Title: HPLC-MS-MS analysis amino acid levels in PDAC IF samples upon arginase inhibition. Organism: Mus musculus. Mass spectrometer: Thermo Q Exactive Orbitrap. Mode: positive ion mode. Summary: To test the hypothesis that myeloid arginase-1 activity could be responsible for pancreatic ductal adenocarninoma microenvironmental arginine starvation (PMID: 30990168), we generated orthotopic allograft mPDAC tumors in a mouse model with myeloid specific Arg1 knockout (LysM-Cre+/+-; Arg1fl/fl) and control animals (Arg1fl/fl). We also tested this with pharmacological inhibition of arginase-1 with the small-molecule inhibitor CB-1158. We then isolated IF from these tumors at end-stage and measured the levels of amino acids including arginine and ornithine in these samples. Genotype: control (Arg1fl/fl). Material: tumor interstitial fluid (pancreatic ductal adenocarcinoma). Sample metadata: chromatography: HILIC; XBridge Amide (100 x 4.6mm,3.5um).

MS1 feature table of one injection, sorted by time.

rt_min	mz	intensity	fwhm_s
9.24	234.9281	2.8e5	15
9.24	284.8723	2.4e5	12
9.24	196.9522	2.1e5	19
9.24	338.9760	2.1e5	13
9.24	286.8881	1.7e5	12
9.24	400.9540	1.7e5	16
9.24	329.9649	1.5e5	9
9.24	340.0186	1.4e5	13
9.24	266.8386	1.3e5	10
9.24	377.9145	1.2e5	10
9.24	136.9296	1.1e5	12
9.24	406.9556	9.9e4	12
9.24	381.9218	8.6e4	7
9.24	223.9719	8.6e4	13
9.24	136.1966	8.3e4	14
9.24	436.9529	8.1e4	6
9.24	246.0039	8.0e4	10
9.24	344.8933	7.7e4	10
9.24	137.6896	7.5e4	14
9.24	394.9033	6.9e4	12
9.24	139.0865	6.5e4	25
9.24	336.8519	5.8e4	9
9.24	268.8083	5.6e4	9
9.24	298.9925	5.3e4	10
9.24	105.0658	4.1e4	13
9.26	136.9337	6.1e5	19
9.26	294.9288	5.4e5	14
9.26	236.9200	5.2e5	13
9.26	392.9055	3.9e5	13
9.26	151.9509	3.8e5	17
9.26	136.9324	3.2e5	17
9.26	310.8188	2.2e5	10
9.26	210.9402	1.9e5	17
9.26	408.8232	1.8e5	10
9.26	214.8403	1.8e5	10
9.26	306.9376	1.7e5	14
9.26	274.8520	1.6e5	12
9.26	408.7948	1.3e5	9
9.26	490.8829	1.2e5	12
9.26	248.8960	1.2e5	13
9.26	312.8446	1.1e5	12
9.26	176.8835	1.1e5	10
9.26	136.9826	9.6e4	12
9.26	377.9744	9.5e4	10
9.26	472.8038	8.5e4	7
9.26	249.9278	8.1e4	10
9.26	154.9546	7.8e4	13
9.26	302.0626	6.8e4	13
9.26	167.9646	6.5e4	10
9.26	312.8169	6.3e4	7
9.26	282.9797	6.2e4	15
9.26	346.8730	4.7e4	7
9.26	276.8504	4.7e4	9
9.28	264.9274	5.5e5	13
9.28	165.9665	4.9e5	15
9.28	138.9192	4.2e5	17
9.28	210.8724	3.0e5	13
9.28	136.9301	2.4e5	12
9.28	234.9009	2.0e5	12
9.28	116.8908	1.7e5	16
9.28	208.0133	1.6e5	16
9.28	470.8054	1.6e5	12
9.28	136.9951	1.2e5	15
9.28	418.8529	1.2e5	9
9.28	139.9145	1.0e5	20
9.28	136.9244	9.8e4	15
9.28	140.9172	8.1e4	15
9.28	434.8481	8.0e4	9
9.28	205.9615	7.7e4	13
9.28	197.9959	7.6e4	12
9.28	180.9662	7.5e4	9
9.28	234.8928	7.4e4	13
9.28	200.0115	5.2e4	10
9.31	334.8731	6.6e5	12
9.31	136.9444	4.9e5	9
9.31	362.9042	3.0e5	12
9.31	416.8552	2.7e5	10
9.31	406.8260	2.7e5	10
9.31	432.8500	2.0e5	12
9.31	336.8713	2.0e5	12
9.31	335.0729	1.6e5	12
9.31	212.8700	1.6e5	13
9.31	136.9604	1.5e5	16
9.31	192.9062	1.4e5	12
9.31	212.8512	1.4e5	13
9.31	266.9252	1.3e5	15
9.31	191.9820	1.3e5	16
9.31	460.8805	9.0e4	7
9.31	410.9845	8.7e4	10
9.31	486.8360	8.3e4	7
9.31	388.8598	7.3e4	9
9.33	434.8665	3.7e5	9
9.33	222.8993	2.9e5	12
9.33	193.9978	1.9e5	16
9.33	196.8682	1.7e5	9
9.33	488.8291	1.4e5	10
9.33	364.9016	1.1e5	10
9.33	373.0286	9.3e4	9
9.33	314.8441	8.6e4	6
9.33	83.2221	8.1e4	9
